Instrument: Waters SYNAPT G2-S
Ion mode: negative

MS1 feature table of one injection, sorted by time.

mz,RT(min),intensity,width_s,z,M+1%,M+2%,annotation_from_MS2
457.315,13.99,1.8e3,15,-,-,-,
817.497,14.02,2.9e3,114,1,56,-,
587.012,14.02,1.1e3,11,-,-,-,
291.162,14.02,1.1e3,29,-,-,-,
730.328,14.02,1.1e3,53,-,-,-,
881.494,14.02,9.9e2,47,-,-,-,
950.480,14.02,9.3e2,27,-,-,-,
760.488,14.08,1.2e4,13,1,55,-,
378.274,14.08,2.2e3,89,-,-,-,
828.474,14.08,1.7e3,11,1,45,-,
437.220,14.08,1.5e3,21,-,-,-,
794.560,14.08,1.1e3,21,-,-,-,
248.973,14.11,1.9e3,132,-,-,-,
647.531,14.11,1.4e3,38,-,-,-,
524.331,14.11,1.2e3,51,-,-,-,
736.489,14.11,1.2e3,19,-,-,-,
718.569,14.11,1.2e3,57,-,-,-,
645.528,14.15,6.6e3,49,-,-,-,
854.584,14.15,4.0e3,89,-,-,-,
838.538,14.15,1.5e3,17,1,44,66,
510.349,14.15,1.2e3,51,1,49,-,
941.778,14.15,1.2e3,45,-,-,-,
805.596,14.15,1.1e3,23,-,-,-,
859.526,14.18,1.8e3,21,1,38,-,
569.334,14.18,1.8e3,53,1,43,25,
489.393,14.18,1.5e3,13,1,33,-,
1042.711,14.18,1.0e3,36,-,-,-,
898.554,14.21,4.3e3,25,1,58,-,
729.325,14.21,1.6e3,106,-,-,-,
858.519,14.21,1.6e3,36,-,-,-,
842.545,14.21,1.1e3,38,-,-,-,
759.613,14.21,1.0e3,42,-,-,-,
431.191,14.25,8.1e4,23,1,33,10,
746.459,14.25,1.6e4,67,1,48,-,
691.533,14.25,1.6e4,43,1,53,19,
745.453,14.25,1.3e4,21,-,-,-,
383.188,14.25,1.1e4,53,1,30,-,
763.572,14.25,4.7e3,46,1,57,26,
555.352,14.25,4.4e3,53,1,31,-,
987.784,14.25,4.0e3,38,1,73,39,
646.531,14.25,3.4e3,43,-,-,-,
429.196,14.25,3.1e3,25,-,-,-,
509.346,14.25,3.0e3,55,-,-,-,
805.617,14.25,2.2e3,31,1,56,32,
681.505,14.25,1.7e3,52,1,47,62,
818.556,14.25,1.2e3,25,-,-,-,
1059.715,14.25,1.1e3,15,1,93,68,
284.267,14.25,9.8e2,33,-,-,-,
749.463,14.25,9.5e2,76,-,-,-,
355.157,14.30,4.8e4,7,1,24,-,
255.232,14.30,1.5e4,7,1,15,-,
786.504,14.30,6.8e3,11,1,42,-,
323.219,14.30,4.8e3,9,-,-,-,
299.258,14.30,2.4e3,9,-,-,-,
855.590,14.30,2.2e3,36,1,50,-,
523.329,14.30,2.1e3,61,-,-,-,
351.251,14.30,1.2e3,61,-,-,-,
627.518,14.30,1.2e3,49,-,-,-,
719.567,14.30,1.1e3,15,1,51,-,
134.895,14.30,1.0e3,25,-,-,-,
934.489,14.30,1.0e3,13,-,-,-,
855.496,14.30,1.0e3,21,-,-,-,
854.488,14.30,9.5e2,13,-,-,-,
381.173,14.33,1.1e4,9,1,31,-,
281.248,14.33,8.9e3,9,-,-,-,
349.237,14.33,1.6e3,15,-,-,-,
838.525,14.33,1.1e3,25,-,-,-,
518.964,14.40,1.6e3,13,-,-,-,
100.934,14.40,1.5e3,127,-,-,-,
496.963,14.40,1.4e3,13,-,-,-,
921.082,14.40,1.2e3,6,-,-,-,
339.184,14.47,3.6e3,25,-,-,-,
425.257,14.47,1.3e3,22,1,23,-,
920.470,14.47,1.3e3,40,1,70,-,
794.565,14.47,1.2e3,15,1,56,-,
848.540,14.52,1.8e4,38,1,48,-,PC 38:7; C46H78NO8P [M+HCOO]-
788.520,14.52,6.6e3,38,1,45,-,
449.311,14.52,1.7e3,100,-,-,-,
297.046,14.52,1.1e3,49,-,-,-,
738.504,14.56,2.3e4,15,1,43,-,PE 36:4; C41H74NO8P [M-H]-
798.524,14.56,1.8e3,61,1,56,-,
807.492,14.56,1.7e3,21,1,32,-,
838.430,14.56,1.3e3,15,1,48,-,
492.360,14.56,1.3e3,100,-,-,-,
238.010,14.56,1.1e3,72,-,-,-,
806.492,14.59,3.1e3,17,1,47,18,
764.520,14.62,2.6e4,15,1,46,-,PE 38:5; C43H76NO8P [M-H]-
321.210,14.62,1.5e4,26,1,17,6,
627.497,14.62,5.4e3,11,1,44,-,
832.506,14.62,2.6e3,15,1,63,-,
673.502,14.62,1.6e3,9,-,-,-,
864.443,14.62,1.5e3,13,1,65,-,
707.084,14.62,1.3e3,15,-,-,-,
351.220,14.65,1.8e3,38,1,19,-,
389.197,14.65,9.9e2,25,-,-,-,
898.541,14.71,1.0e3,13,1,53,-,
275.168,14.74,6.1e4,32,1,13,4,
814.536,14.74,6.2e3,26,-,-,-,
736.489,14.74,6.0e3,11,1,42,-,
1173.754,14.74,5.1e3,9,1,80,35,
